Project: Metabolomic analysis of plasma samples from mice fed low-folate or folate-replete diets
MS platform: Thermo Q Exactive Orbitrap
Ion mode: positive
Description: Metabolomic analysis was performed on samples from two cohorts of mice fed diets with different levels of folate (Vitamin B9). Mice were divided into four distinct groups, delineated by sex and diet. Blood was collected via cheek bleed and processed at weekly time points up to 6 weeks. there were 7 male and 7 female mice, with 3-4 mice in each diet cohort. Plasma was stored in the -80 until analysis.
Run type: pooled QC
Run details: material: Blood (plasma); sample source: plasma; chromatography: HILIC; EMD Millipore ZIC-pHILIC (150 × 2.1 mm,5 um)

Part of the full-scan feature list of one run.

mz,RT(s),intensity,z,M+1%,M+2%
873.227,569,2.8e5,-,-,-
381.079,569,2.6e5,-,-,-
178.123,569,1.3e5,-,-,-
212.015,571,2.5e5,-,-,-
744.583,572,4.2e5,-,-,-
744.774,572,3.8e5,-,-,-
87.055,572,2.7e5,-,-,-
968.472,572,1.9e5,-,-,-
171.017,572,1.1e5,-,-,-
744.820,573,3.2e5,-,-,-
219.134,573,2.5e5,-,-,-
212.179,573,2.1e5,-,-,-
163.133,573,1.6e5,-,-,-
164.067,573,1.0e5,-,-,-
99.055,573,7.9e4,-,-,-
212.085,574,4.9e5,-,-,-
710.830,574,3.5e5,-,-,-
803.289,574,2.2e5,-,-,-
313.176,574,2.1e5,-,-,-
760.582,574,1.7e5,-,-,-
226.116,575,3.2e5,-,-,-
87.044,575,1.8e5,-,-,-
295.096,575,1.5e5,-,-,-
782.060,575,1.4e5,-,-,-
125.090,575,1.4e5,-,-,-
288.119,575,1.2e5,-,-,-
177.025,575,1.2e5,-,-,-
281.030,575,1.0e5,-,-,-
970.365,577,1.7e5,-,-,-
199.169,577,1.3e5,-,-,-
318.938,577,1.0e5,-,-,-
710.739,578,2.5e5,-,-,-
873.429,578,2.0e5,-,-,-
391.960,578,9.3e4,-,-,-
968.695,579,1.8e5,-,-,-
716.330,579,1.7e5,-,-,-
212.054,579,1.3e5,-,-,-
158.081,579,1.2e5,-,-,-
144.928,579,1.1e5,-,-,-
190.050,579,9.6e4,-,-,-
242.125,580,1.5e5,-,-,-
190.071,580,1.5e5,-,-,-
135.107,580,1.1e5,-,-,-
121.966,581,2.5e5,-,-,-
781.761,581,2.2e5,-,-,-
244.079,581,2.0e5,-,-,-
782.565,581,1.6e5,-,-,-
396.916,581,1.6e5,-,-,-
743.539,581,1.3e5,-,-,-
178.134,583,4.0e5,-,-,-
193.095,583,3.2e5,-,-,-
744.773,583,2.7e5,-,-,-
245.161,583,2.5e5,-,-,-
744.919,583,1.7e5,-,-,-
241.080,583,1.6e5,-,-,-
213.123,583,1.3e5,-,-,-
255.134,583,1.1e5,-,-,-
744.489,584,2.8e5,-,-,-
968.585,584,2.0e5,-,-,-
743.490,584,1.9e5,-,-,-
708.421,584,1.9e5,-,-,-
261.121,584,1.3e5,-,-,-
266.123,584,1.2e5,-,-,-
118.094,584,1.2e5,-,-,-
680.011,585,1.5e5,-,-,-
204.056,585,1.4e5,-,-,-
231.124,585,1.3e5,-,-,-
173.137,585,1.0e5,-,-,-
204.134,586,5.8e5,-,-,-
606.942,586,5.1e5,3,110,-
708.280,586,1.8e5,-,-,-
744.392,586,1.7e5,-,-,-
910.406,586,1.4e5,-,-,-
79.043,586,1.3e5,-,-,-
212.112,586,1.0e5,-,-,-
399.144,587,6.1e5,1,18,-
88.039,587,4.8e5,-,-,-
150.014,587,4.2e5,-,-,-
329.149,587,3.0e5,-,-,-
212.109,587,2.7e5,-,-,-
252.049,587,2.2e5,-,-,-
251.054,587,2.0e5,-,-,-
175.108,587,1.2e5,-,-,-
135.107,587,1.2e5,-,-,-
172.153,587,1.1e5,-,-,-
226.180,587,1.1e5,-,-,-
158.118,587,8.9e4,-,-,-
76.039,588,6.0e5,-,-,-
288.075,588,2.7e5,-,-,-
744.630,588,2.5e5,-,-,-
676.174,588,1.9e5,-,-,-
157.084,588,1.8e5,-,-,-
216.063,588,1.3e5,-,-,-
173.117,588,1.3e5,-,-,-
238.045,588,1.2e5,-,-,-
90.063,588,1.2e5,-,-,-
310.057,588,1.2e5,-,-,-
384.115,588,1.1e5,-,-,-
101.035,588,9.9e4,-,-,-
873.628,590,1.5e5,-,-,-
